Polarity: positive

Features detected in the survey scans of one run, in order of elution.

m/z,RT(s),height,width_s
526.528,1043,2.3e1,5
575.422,1043,1.3e1,5
727.692,1043,7.1e0,5
582.592,1044,3.3e1,10
510.500,1044,2.3e1,5
661.646,1044,2.0e1,5
647.619,1044,1.7e1,4
507.476,1044,1.0e1,10
326.877,1044,1.0e1,5
576.542,1045,3.2e1,4
574.531,1045,2.6e1,4
487.364,1045,2.5e1,8
562.523,1045,2.3e1,5
112.087,1045,1.3e1,13
666.701,1045,1.6e1,3
504.452,1045,1.6e1,4
621.461,1045,1.5e1,5
589.557,1045,1.5e1,5
301.161,1045,7.1e0,4
111.095,1045,6.1e0,6
524.517,1046,3.0e1,6
662.659,1046,2.1e1,5
642.590,1046,1.7e1,3
339.349,1046,3.6e1,5
580.585,1046,3.5e1,6
593.587,1046,2.1e1,3
798.525,1047,2.1e1,3
605.607,1047,1.1e1,5
533.479,1047,1.3e1,4
689.670,1047,9.1e0,4
483.485,1047,7.1e0,5
506.456,1048,1.9e1,5
112.091,1048,1.8e1,9
414.261,1048,6.1e0,4
564.560,1048,4.1e1,5
664.672,1048,2.0e1,8
197.978,1048,1.5e1,5
170.099,1048,1.3e1,9
643.594,1048,1.2e1,7
526.418,1048,9.8e0,4
660.643,1049,2.6e1,4
534.487,1049,2.4e1,6
650.655,1049,2.3e1,3
443.339,1049,2.2e1,5
124.086,1049,1.3e1,3
399.309,1049,2.8e1,5
339.353,1049,2.7e1,3
102.089,1049,1.8e1,8
567.569,1049,1.7e1,4
532.486,1049,1.3e1,3
632.614,1050,3.3e1,8
217.110,1050,3.0e1,4
406.335,1050,1.8e1,5
556.587,1050,1.3e1,5
492.461,1050,7.1e0,6
578.565,1050,3.3e1,4
568.575,1050,3.2e1,11
584.480,1050,1.5e1,4
581.575,1051,1.8e1,5
661.654,1051,1.5e1,3
583.607,1051,1.4e1,4
527.538,1051,1.2e1,5
620.620,1051,3.7e1,4
623.610,1051,2.2e1,7
496.477,1051,1.6e1,4
544.479,1051,1.3e1,4
552.549,1052,3.5e1,20
618.590,1052,2.9e1,5
662.658,1052,2.7e1,2
215.127,1052,2.4e1,5
487.355,1052,2.2e1,4
526.527,1052,1.9e1,4
553.540,1052,1.4e1,8
173.079,1052,1.3e1,4
491.430,1052,7.1e0,3
499.493,1052,6.1e0,4
646.622,1052,3.0e1,4
650.662,1052,3.0e1,5
339.348,1052,1.9e1,6
595.610,1052,1.7e1,4
663.463,1052,1.5e1,6
565.550,1053,1.7e1,6
673.628,1053,1.2e1,4
250.187,1053,1.1e1,5
482.473,1053,1.1e1,2
141.962,1053,1.8e1,13
304.975,1053,1.4e1,7
630.596,1054,2.4e1,4
112.093,1054,2.1e1,5
331.210,1054,1.0e1,3
484.484,1054,8.1e0,5
604.583,1055,3.6e1,4
651.634,1055,1.7e1,5
355.287,1055,1.6e1,5
572.505,1055,1.3e1,6
728.719,1055,1.0e1,3
507.473,1055,9.4e0,5
596.608,1056,3.0e1,3
660.639,1056,2.5e1,7
129.990,1056,2.6e1,11
